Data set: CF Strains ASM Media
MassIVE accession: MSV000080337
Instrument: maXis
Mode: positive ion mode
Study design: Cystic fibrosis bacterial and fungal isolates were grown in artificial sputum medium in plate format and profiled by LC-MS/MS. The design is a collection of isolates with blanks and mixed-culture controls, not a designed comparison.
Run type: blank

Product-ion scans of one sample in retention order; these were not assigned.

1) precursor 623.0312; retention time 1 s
540.0045	100
623.0330	71
475.9899	42
558.0204	39
477.9892	25
413.9770	20
331.9563	15
291.9338	14
393.9661	13
289.9442	12
290.9386	12
354.9464	12
541.0085	11
478.9969	10
185.9454	10
229.9251	10
519.7285	10
353.9563	9
492.9686	9
349.9672	9
171.0107	9
292.9175	9

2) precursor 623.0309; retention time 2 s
540.0071	100
623.0317	91
413.9729	41
558.0145	24
478.9919	24
477.9926	20
455.9853	20
559.0137	20
422.1073	16
533.1923	15
247.9400	14
500.7403	14
185.0222	14
122.0087	13
289.9478	13
331.9490	12
351.9620	12
415.9822	12
435.9934	11
310.9974	11
475.9967	10
353.9531	10

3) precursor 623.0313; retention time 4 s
623.0302	100
540.0043	79
558.0106	54
455.9828	30
393.9689	21
269.9957	18
331.9571	18
475.9979	17
477.9891	16
457.9810	16
268.9808	14
541.0012	14
287.9420	13
559.0264	12
415.9807	12
310.9993	10
373.9905	10
396.8885	10
333.9738	10
413.9741	9
395.9796	8
353.9572	7

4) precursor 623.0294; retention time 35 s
623.0332	100
540.0059	69
475.9942	24
477.9934	23
167.9958	22
558.0124	19
393.9734	16
413.9733	15
191.9567	14
247.9946	13
455.9874	13
181.1010	12
186.9633	12
333.9440	11
541.0081	11
292.9230	11
309.9485	10
354.9331	10
373.9580	9
311.9446	9
351.9649	9
288.9337	8

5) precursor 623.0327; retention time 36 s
623.0335	100
540.0079	85
558.0158	48
415.9683	41
477.9846	29
393.9679	26
413.9750	18
100.0013	17
455.9937	16
496.0281	15
352.3962	13
227.9295	13
213.9612	13
290.0208	12
353.9589	12
475.9966	12
376.8448	11
125.9978	11
411.9698	10
478.9912	10
291.9372	10
559.0179	10

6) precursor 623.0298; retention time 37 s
623.0306	100
540.0099	88
558.0209	29
415.9731	27
393.9734	25
455.9886	23
475.9929	22
477.9839	18
411.9818	17
395.9653	15
479.9865	15
541.0165	14
336.9668	13
476.9950	13
248.9136	12
478.9745	12
190.9801	12
331.9617	9
289.9418	9
413.9796	9
274.9405	8

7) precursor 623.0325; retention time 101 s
623.0321	100
540.0103	60
455.9788	25
541.0103	22
477.9920	20
415.9698	17
475.9912	16
351.9654	16
413.9810	15
309.9770	14
393.9746	13
247.0252	12
520.0176	12
558.0138	12
331.9625	12
291.9433	11
312.9132	11
353.9481	11
563.8042	11
352.9450	11
308.9384	11
434.9750	10

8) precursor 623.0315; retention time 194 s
540.0096	100
623.0330	85
477.9901	55
393.9693	54
455.9849	44
475.9939	42
413.9730	35
287.9494	31
331.9566	31
226.9793	26
558.0164	22
415.9704	19
351.9550	19
541.0089	18
268.9945	17
385.8237	16
270.9411	16
472.8241	16
271.0033	15
350.9690	15
335.7898	15
605.5967	15

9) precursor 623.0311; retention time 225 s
623.0245	100
540.0051	62
477.9928	60
558.0154	31
291.9398	26
541.0044	24
413.9744	24
333.9561	22
457.9759	21
475.9860	21
351.9580	20
415.9902	18
393.9691	17
617.9417	15
274.9379	14
292.9256	14
288.9281	14
373.9871	14
145.9412	13
459.7833	13
416.9814	13
131.0064	13

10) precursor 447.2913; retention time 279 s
447.2916	100
115.0346	15
203.9678	15
222.8799	13
224.9382	13
262.0175	13
371.2512	13
261.7859	12
240.9951	12
131.0087	12
346.6803	11
241.1649	11
262.9869	11
242.9772	11
250.7980	10
276.8856	10
302.8507	10
419.1681	9
291.8902	9
341.0149	9
124.9398	9
389.2513	8

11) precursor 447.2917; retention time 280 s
447.2940	100
177.9557	15
67.9689	14
279.0566	12
286.9720	12
151.0108	9
259.1106	9
344.9764	9
371.2400	9
270.8887	9
361.1711	9
165.0052	9
291.0949	9
314.3427	9
230.9315	8
315.9659	8
334.2512	8
255.1390	8
356.9486	8
335.8335	7
445.2757	7
184.8306	7

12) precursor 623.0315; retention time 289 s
540.0083	100
477.9930	85
623.0356	78
475.9912	43
558.0200	39
413.9763	29
290.9298	27
602.0106	23
228.9783	23
274.9296	20
291.9469	20
289.9513	19
331.9568	18
542.0101	18
152.0116	17
354.9391	17
178.9170	17
353.9528	17
620.1335	16
352.9416	16
391.9744	16
558.0804	16

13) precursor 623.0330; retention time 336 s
621.4162	100
540.0060	55
623.0337	52
477.9930	32
393.9677	26
413.9743	26
455.9984	22
478.0409	21
621.4968	20
558.0173	19
541.0167	16
411.9756	16
512.9716	16
477.0208	15
395.9789	15
415.9918	15
274.9315	13
333.9523	12
269.9456	12
208.9663	11
373.9988	11
351.9561	11

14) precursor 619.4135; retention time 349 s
540.0040	100
125.9930	82
558.0198	49
455.9883	46
437.3743	44
393.9728	42
572.2557	41
208.9747	40
479.0127	40
271.9954	38
290.9284	37
475.9981	37
356.9520	34
436.9753	34
243.9386	33
415.9874	33
458.0415	32
270.0156	31
373.9716	31
457.2505	31
541.0286	30
352.0043	29

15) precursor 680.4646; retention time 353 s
680.4565	100
228.9958	52
493.1847	45
496.9707	45
223.0578	39
230.2007	39
366.2618	38
622.0247	37
545.9406	36
641.0368	36
302.9750	34
321.0206	34
326.1626	34
516.0053	34
639.0755	33
176.0645	32
244.1031	32
369.9727	32
296.9331	31
437.2286	30
664.4331	30
514.7643	30

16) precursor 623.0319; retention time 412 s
623.0330	100
540.0049	67
558.0148	27
415.9695	23
393.9753	22
334.9375	20
354.9418	20
621.4070	20
416.9568	19
475.9976	19
81.9922	17
227.9906	17
478.9943	17
287.0087	17
455.9873	17
544.5251	16
93.9840	16
364.8254	16
555.3960	16
247.9313	15
619.8356	15
457.8671	15

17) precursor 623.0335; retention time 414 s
623.0329	100
540.0138	71
477.9899	43
247.9258	26
393.9733	25
413.9725	24
475.9946	20
138.0938	19
333.9417	17
469.3033	17
541.0064	16
558.1168	16
167.9958	15
494.0022	15
308.9389	15
349.9823	15
290.0139	15
558.0176	15
592.6056	14
127.9912	13
292.9290	13
324.2415	13

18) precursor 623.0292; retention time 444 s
623.0331	100
540.0078	97
540.9991	55
558.0258	45
393.9665	40
331.9594	33
477.9878	31
413.9724	29
416.9577	24
228.1186	23
347.2506	23
475.9978	22
313.7296	22
290.9197	22
250.9208	21
485.2842	21
133.1103	21
333.9562	21
415.9745	21
620.3953	21
135.9694	20
291.9704	20

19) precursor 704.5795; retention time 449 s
184.0743	100
86.1014	30
564.5042	24
185.0767	23
563.5101	16
124.9976	16
313.1385	14
104.1078	13
251.2359	13
176.0647	13
487.1167	13
165.1635	13
421.7485	13
595.0570	12
383.2043	11
623.0771	11
335.2654	11
486.0161	11
159.0867	10
314.8151	10
239.2366	10
247.2535	10

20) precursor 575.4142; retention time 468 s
575.4118	100
353.1766	17
491.3418	12
118.0540	11
291.2441	11
433.7612	11
280.3098	11
130.1570	11
143.0548	10
240.9674	10
527.3519	10
242.2776	10
318.2455	9
256.8150	8
302.8267	7
573.3647	7

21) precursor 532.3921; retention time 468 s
532.3983	100
279.2625	49
244.8649	43
249.1857	41
530.4331	41
225.0397	39
416.1255	35
140.0678	34
169.8638	34
249.1481	34
307.8633	31
339.2993	31
247.2159	26
256.8787	26
187.1157	25
490.1088	24
321.7480	21
459.2253	20
227.0091	19
457.8675	16

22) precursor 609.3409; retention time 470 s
609.3411	100
177.1346	13
89.0798	10
318.9979	10
237.1810	9
543.0889	9
588.8907	9
157.0275	9
264.1716	9
344.9913	8
373.2191	8
453.3532	8
184.0747	8
418.9976	8
489.2249	8
354.3134	7
595.3094	7
311.2455	6
502.5621	5
562.3801	5
431.3140	5
345.3311	5

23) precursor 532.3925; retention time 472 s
532.3909	100
424.0911	85
228.9001	74
429.2853	69
292.1168	68
164.9261	67
106.9667	64
529.1890	63
242.2808	61
316.9173	59
358.3660	59
162.1097	55
204.0929	53
121.0665	52
290.8645	52
339.1567	52
529.3719	51
301.0618	50
351.8221	49
498.8613	48
265.1871	47
364.0329	47

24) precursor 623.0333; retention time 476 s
623.0342	100
540.0038	86
351.9561	28
252.2672	25
558.0125	25
142.1647	25
289.9023	24
620.4418	24
292.9201	23
109.0698	23
248.9850	23
393.9659	23
306.2784	22
416.9816	22
223.0551	22
541.0055	21
288.9283	21
295.0696	20
274.9278	20
182.9678	19
290.9253	19
123.9796	19

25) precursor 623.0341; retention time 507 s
623.0350	100
540.0060	70
558.0259	61
393.9720	57
455.9834	40
289.9496	37
264.2667	32
116.0924	30
477.9872	28
373.9748	25
269.0789	25
475.9889	25
559.0024	25
582.0364	24
247.9353	24
252.2672	23
275.2080	23
341.2978	23
574.5839	22
224.9950	22
356.8359	22
541.0019	22

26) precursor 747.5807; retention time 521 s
184.0728	100
605.5465	64
606.5554	46
604.5273	23
577.5140	20
308.3064	18
155.1846	17
123.1135	16
104.1098	16
339.2894	16
155.0113	15
309.2949	15
744.5499	15
186.0784	15
267.2657	15
308.1668	15
513.9760	15
310.2921	14
341.3051	14
546.5452	13
151.1525	13
527.2514	13

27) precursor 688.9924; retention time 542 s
551.5016	100
549.4812	32
552.5125	29
550.4902	14
233.1756	12
273.1836	11
545.3561	10
197.1163	9
551.5836	9
262.9645	9
283.2763	9
487.3175	9
446.2828	9
473.8445	9
435.1367	9
495.1915	9
668.6011	9
299.1435	8
396.9604	8
164.0133	8
414.2744	8
421.1934	8

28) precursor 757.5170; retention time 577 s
184.0749	100
233.1749	39
273.1814	20
175.1368	17
236.1500	16
230.1464	13
757.5241	13
280.8256	13
157.1119	12
244.1590	12
465.2251	12
124.9953	12
186.1315	12
291.2119	11
485.3495	11
215.1419	11
183.2070	11
184.1094	11
503.3196	11
115.0748	10
331.7220	10
256.1557	10

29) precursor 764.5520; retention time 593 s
184.0738	100
175.1342	48
117.0917	34
762.5016	32
146.1118	27
233.1763	23
625.5603	15
244.1717	14
116.9271	12
762.7469	12
101.0996	11
762.5977	11
185.0760	11
279.8241	11
287.1874	11
623.5035	11
407.2974	11
178.1466	10
186.0811	10
242.8348	10
354.8185	10
115.0750	10

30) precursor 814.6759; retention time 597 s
184.0743	100
264.2687	36
185.0730	28
634.6030	15
635.6135	15
797.6765	14
675.6205	14
810.5878	13
617.6105	13
796.4166	11
219.0094	11
674.6185	11
191.1755	10
214.8899	10
295.1449	10
540.1667	10
445.3429	10
577.5305	10
282.2828	9
97.0967	9
563.5120	9
250.2444	9

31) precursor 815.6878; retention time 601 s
184.0741	100
264.2729	35
616.6044	30
635.6116	25
617.6156	17
634.6147	17
265.2723	15
190.9036	10
283.2833	9
175.0640	8
228.9241	8
526.1981	8
198.2373	8
252.2708	8
604.6038	8
85.1047	7
812.6437	7
327.1945	7
181.0772	7
525.2318	7
815.6829	7
382.3061	7

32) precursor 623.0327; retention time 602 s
264.2705	100
623.0305	87
540.0052	57
477.9974	41
457.9811	32
393.9714	31
558.0123	24
204.9719	23
117.0928	21
353.9600	20
252.2679	20
265.2713	19
271.9402	19
475.9920	19
269.9463	19
455.9944	19
621.4245	17
254.9900	17
606.6298	17
333.9421	16
89.0574	16
215.7505	16

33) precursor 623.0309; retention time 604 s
540.0024	100
623.0292	72
264.2682	55
282.2781	33
621.5204	21
619.3722	19
269.9540	17
558.0161	17
415.9773	16
477.9841	16
620.3683	15
574.5875	15
250.9085	15
290.9289	15
313.2688	15
435.9794	14
212.9247	14
604.5978	14
455.9725	14
458.9659	14
247.9699	13
204.9743	13

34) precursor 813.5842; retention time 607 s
184.0744	100
186.1286	43
796.6664	41
235.1615	26
175.1319	22
117.0923	22
811.6054	22
795.6793	19
604.5939	18
616.6027	18
233.1733	18
207.9932	17
617.6026	17
634.6111	17
810.6030	17
447.2785	16
215.1457	16
244.1703	14
797.6636	13
258.1610	13
245.1667	13
635.6119	13

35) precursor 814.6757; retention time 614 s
184.0730	100
264.2689	35
634.6135	29
616.6031	26
633.5809	19
635.6127	17
88.0491	15
99.0831	15
349.2727	15
265.2743	15
384.1739	15
186.1303	14
432.7809	14
253.2722	14
233.1761	14
674.6155	14
208.0192	13
215.1493	13
247.2348	13
142.1316	13
132.1055	13
552.5055	13

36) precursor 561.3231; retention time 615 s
310.3093	100
282.2811	57
561.3214	38
299.3051	36
559.5135	26
559.3832	23
515.3149	19
327.3392	18
281.2947	14
309.3237	12
208.8888	9
139.0674	9
162.9155	9
325.0334	9
45.0379	9
347.8179	8
365.1145	8
183.0656	8
281.9064	7
282.0533	7
185.8915	7
60.0403	6

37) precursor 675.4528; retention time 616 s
157.1241	100
675.4576	87
675.4472	76
203.1269	63
673.6331	60
214.1359	56
216.1789	56
206.1285	55
197.0440	54
115.0761	50
117.0949	50
452.7990	49
587.5409	47
87.0485	47
166.1307	47
357.2267	47
99.0812	44
333.8367	44
340.3329	44
588.3796	43
233.1748	42
672.6406	42

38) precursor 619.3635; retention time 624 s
619.3597	100
540.0012	84
617.4977	60
477.9851	49
309.9485	31
265.2729	30
147.1226	30
573.3625	29
121.1056	28
616.5986	27
176.0697	25
269.9435	25
355.3761	24
206.0167	24
351.9541	23
519.9864	22
574.3781	22
339.2914	22
476.2787	22
496.0139	22
617.3998	22
311.9465	21

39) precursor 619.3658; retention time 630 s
619.3668	100
617.4552	42
540.0039	37
477.9939	36
264.2701	35
617.4195	34
81.0714	29
292.9392	28
290.0578	27
411.9874	26
478.9901	26
252.2608	25
617.7194	25
79.0545	25
284.8106	24
617.5052	24
203.9621	24
226.9461	22
254.2822	22
604.5986	22
490.3022	22
616.1542	22

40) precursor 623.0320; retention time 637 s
540.0065	100
264.2694	79
475.9979	48
619.5248	35
558.0190	34
115.0881	34
353.2977	34
620.4058	33
233.2270	32
285.9544	32
619.3619	32
620.6980	32
386.9843	31
249.9144	31
620.3723	31
268.3038	30
340.3602	30
369.2971	30
540.9925	30
394.9672	29
252.2661	28
290.0108	28

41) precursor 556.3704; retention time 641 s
143.1808	100
203.1453	100
254.0731	90
487.2435	85
195.0925	84
184.8899	81
477.1994	81
536.3735	79
459.3188	78
298.9921	76
364.9964	74
520.7397	72
538.0737	71
511.1046	69
514.5753	68
216.1065	66
370.0992	66
235.2072	65
177.1265	63
241.2019	63
418.9524	63
404.7608	62

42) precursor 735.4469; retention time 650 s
184.0743	100
735.4544	57
115.0731	31
619.5281	31
140.9609	22
164.0108	21
509.0175	18
198.8618	17
397.0042	17
733.4802	15
87.0467	14
261.2300	14
185.1171	14
286.2081	14
582.3340	14
185.9890	13
590.5295	13
138.9104	13
415.2219	13
99.0792	13
612.3908	13
616.5704	13

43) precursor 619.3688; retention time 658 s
619.3696	100
540.0052	45
289.9467	31
264.2736	26
559.5151	25
616.5773	24
573.3687	22
336.9641	21
456.0001	20
560.5202	20
415.9641	19
224.9476	18
477.9870	18
617.5612	18
489.3178	17
390.2607	16
252.2676	16
516.3320	16
355.0064	16
243.9424	15
291.2208	14
282.2773	14

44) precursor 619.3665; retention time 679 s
619.3672	100
540.0098	56
393.9759	30
615.5873	28
291.9366	25
222.1505	25
541.0106	22
478.0164	22
586.0333	22
172.9870	22
342.3600	22
282.2702	21
366.9779	20
600.7194	20
191.9556	20
264.2700	20
208.8945	19
560.0064	19
185.9564	19
341.3566	19
320.3305	18
573.3555	18

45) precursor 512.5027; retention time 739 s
512.5009	100
357.9166	60
318.7940	54
381.7909	54
90.9768	53
184.8892	53
212.0427	52
299.3018	49
393.0043	46
453.7891	44
118.8518	43
385.1740	43
510.3076	43
157.1189	42
175.9479	41
190.9054	40
282.3217	40
337.2469	40
272.2732	40
317.0962	40
473.3797	39
509.4996	39

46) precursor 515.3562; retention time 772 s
515.3552	100
283.2636	29
240.9151	16
238.9447	14
301.2204	14
257.2634	14
289.1177	13
513.5059	13
254.9803	12
219.0947	12
336.8069	12
513.6022	12
256.2663	11
359.7559	11
295.1620	10
318.7970	10
448.9662	10
312.3230	10
353.2291	10
471.2866	10
337.8072	10
469.3367	10

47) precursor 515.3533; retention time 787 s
515.3558	100
336.7991	23
469.3033	23
426.7995	23
170.9821	22
318.8129	21
257.2833	19
256.2627	17
175.9538	17
233.0810	16
222.9777	16
182.9004	15
283.2560	15
411.2734	15
110.0705	15
295.9749	14
381.8431	14
281.8727	14
449.8084	14
470.2379	14
228.9268	13
512.5165	13

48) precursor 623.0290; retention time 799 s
184.8926	100
558.0206	89
540.0100	83
414.0074	54
455.9923	53
393.9762	51
477.9825	50
623.0295	50
116.0389	47
353.3036	47
352.9786	44
528.9005	43
90.9734	42
282.2802	40
310.9963	40
289.0195	39
264.2720	38
399.4316	38
473.0400	38
289.9604	37
242.8472	36
248.9128	36

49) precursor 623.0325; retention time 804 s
540.0052	100
623.0367	86
333.9588	33
558.0131	29
604.6672	25
541.0054	23
271.9332	22
475.9891	21
371.9602	18
477.9818	17
226.9222	17
244.1127	17
220.1905	16
395.9709	16
494.0023	16
249.9802	15
393.9615	15
265.2711	15
413.9731	15
350.0083	15
363.0395	15
299.1263	15
